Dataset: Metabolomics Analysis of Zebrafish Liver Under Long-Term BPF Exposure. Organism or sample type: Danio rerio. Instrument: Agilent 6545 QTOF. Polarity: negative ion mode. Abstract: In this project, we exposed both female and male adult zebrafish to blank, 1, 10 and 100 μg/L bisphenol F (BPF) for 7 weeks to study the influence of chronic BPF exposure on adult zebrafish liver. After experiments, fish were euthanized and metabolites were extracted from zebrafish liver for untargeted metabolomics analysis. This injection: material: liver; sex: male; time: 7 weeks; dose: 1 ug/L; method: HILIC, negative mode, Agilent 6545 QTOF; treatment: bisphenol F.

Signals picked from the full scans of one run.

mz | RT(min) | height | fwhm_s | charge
529.3 | 1.81 | 4.2e2 | 6 | -
556.3 | 1.83 | 2.1e4 | 3 | 1
547.3 | 1.83 | 1.1e4 | 4 | 1
480.3 | 1.83 | 3.9e3 | 3 | -
237.1 | 1.83 | 3.4e3 | 6 | 1
241.1 | 1.83 | 3.9e2 | 4 | -
171.1 | 1.83 | 3.8e2 | 10 | -
514.3 | 1.84 | 8.2e4 | 4 | 1
121.0 | 1.84 | 3.0e3 | 5 | -
101.1 | 1.84 | 2.5e3 | 4 | -
129.0 | 1.84 | 1.6e3 | 6 | -
524.3 | 1.84 | 1.4e3 | 4 | -
115.1 | 1.84 | 8.9e2 | 35 | -
91.0 | 1.86 | 1.1e4 | 119 | 1
117.0 | 1.86 | 6.9e2 | 6 | -
75.0 | 1.86 | 6.8e2 | 124 | -
578.3 | 1.88 | 5.3e2 | 4 | -
256.2 | 1.88 | 3.6e2 | 13 | -
157.1 | 1.89 | 5.7e2 | 12 | -
134.0 | 1.91 | 2.3e3 | 6 | -
123.9 | 1.94 | 3.8e2 | 60 | -
256.2 | 1.94 | 3.5e2 | 17 | -
81.0 | 1.94 | 3.5e2 | 9 | -
234.1 | 2.01 | 7.8e3 | 10 | 1
408.0 | 2.01 | 1.5e3 | 10 | -
228.1 | 2.01 | 6.4e2 | 9 | -
498.3 | 2.02 | 2.0e3 | 8 | 1
145.0 | 2.04 | 5.2e3 | 9 | -
672.3 | 2.04 | 5.6e2 | 7 | -
105.0 | 2.04 | 3.6e2 | 4 | -
127.0 | 2.06 | 7.1e2 | 10 | -
157.1 | 2.11 | 4.8e2 | 19 | -
111.0 | 2.12 | 8.6e2 | 10 | -
87.0 | 2.12 | 7.3e2 | 24 | -
330.1 | 2.16 | 4.3e2 | 10 | -
85.0 | 2.16 | 4.3e2 | 20 | -
83.0 | 2.17 | 2.5e3 | 9 | -
85.0 | 2.17 | 8.2e2 | 10 | -
208.9 | 2.17 | 5.7e2 | 38 | -
238.1 | 2.17 | 3.5e2 | 9 | -
485.1 | 2.19 | 3.7e2 | 38 | -
89.0 | 2.19 | 3.4e2 | 16 | -
210.0 | 2.21 | 4.3e2 | 10 | -
111.0 | 2.22 | 1.2e3 | 7 | -
143.1 | 2.26 | 5.9e2 | 36 | -
103.0 | 2.31 | 7.8e2 | 12 | -
101.0 | 2.31 | 4.0e2 | 38 | -
173.0 | 2.32 | 2.7e3 | 38 | -
97.0 | 2.32 | 5.2e2 | 22 | -
232.9 | 2.34 | 4.4e2 | 35 | -
343.1 | 2.34 | 3.9e2 | 9 | -
155.0 | 2.39 | 5.3e2 | 40 | -
336.9 | 2.41 | 9.4e2 | 40 | -
115.1 | 2.42 | 6.8e2 | 5 | -
258.0 | 2.49 | 7.6e2 | 9 | -
157.1 | 2.49 | 5.2e2 | 21 | -
220.1 | 2.56 | 5.8e2 | 21 | -
236.0 | 2.59 | 1.7e3 | 15 | -
273.1 | 2.59 | 7.3e2 | 12 | -
147.0 | 2.61 | 7.4e2 | 11 | -
339.9 | 2.61 | 4.1e2 | 6 | -
143.1 | 2.62 | 6.0e2 | 23 | -
101.0 | 2.64 | 3.8e2 | 29 | -
115.1 | 2.67 | 7.5e2 | 28 | -
89.0 | 2.67 | 4.0e2 | 18 | -
101.0 | 2.70 | 5.1e2 | 38 | -
134.0 | 2.79 | 1.7e3 | 13 | -
221.0 | 2.79 | 1.2e3 | 15 | -
89.0 | 2.79 | 6.7e2 | 8 | -
256.2 | 2.79 | 4.3e2 | 24 | -
117.0 | 2.82 | 9.2e2 | 15 | -
168.0 | 2.82 | 3.4e2 | 12 | -
395.0 | 2.84 | 3.3e2 | 9 | -
340.0 | 2.85 | 6.2e2 | 11 | -
166.0 | 2.87 | 6.9e3 | 14 | 1
263.0 | 2.87 | 9.4e2 | 15 | -
150.0 | 2.87 | 3.3e2 | 18 | -
256.2 | 2.89 | 3.6e2 | 8 | -
89.0 | 2.90 | 9.3e2 | 11 | -
91.0 | 2.94 | 1.2e3 | 11 | -
195.9 | 2.99 | 5.3e2 | 18 | -
256.2 | 2.99 | 3.2e2 | 7 | -
194.9 | 3.00 | 1.8e3 | 198 | -
115.1 | 3.02 | 6.3e2 | 65 | -
258.9 | 3.02 | 5.4e2 | 80 | -
210.0 | 3.05 | 1.5e3 | 17 | -
157.1 | 3.09 | 5.4e2 | 20 | -
89.0 | 3.10 | 2.1e3 | 6 | -
196.0 | 3.10 | 9.7e2 | 14 | -
111.0 | 3.14 | 9.9e2 | 12 | -
87.0 | 3.14 | 5.2e2 | 66 | -
101.1 | 3.15 | 3.9e2 | 34 | -
237.1 | 3.19 | 8.0e2 | 98 | -
392.1 | 3.19 | 6.9e2 | 21 | -
297.2 | 3.19 | 4.8e2 | 82 | -
208.9 | 3.22 | 5.2e2 | 66 | -
89.0 | 3.24 | 3.5e3 | 18 | -
311.2 | 3.24 | 8.4e2 | 74 | -
272.9 | 3.25 | 4.8e2 | 126 | -
97.0 | 3.27 | 5.9e2 | 62 | -
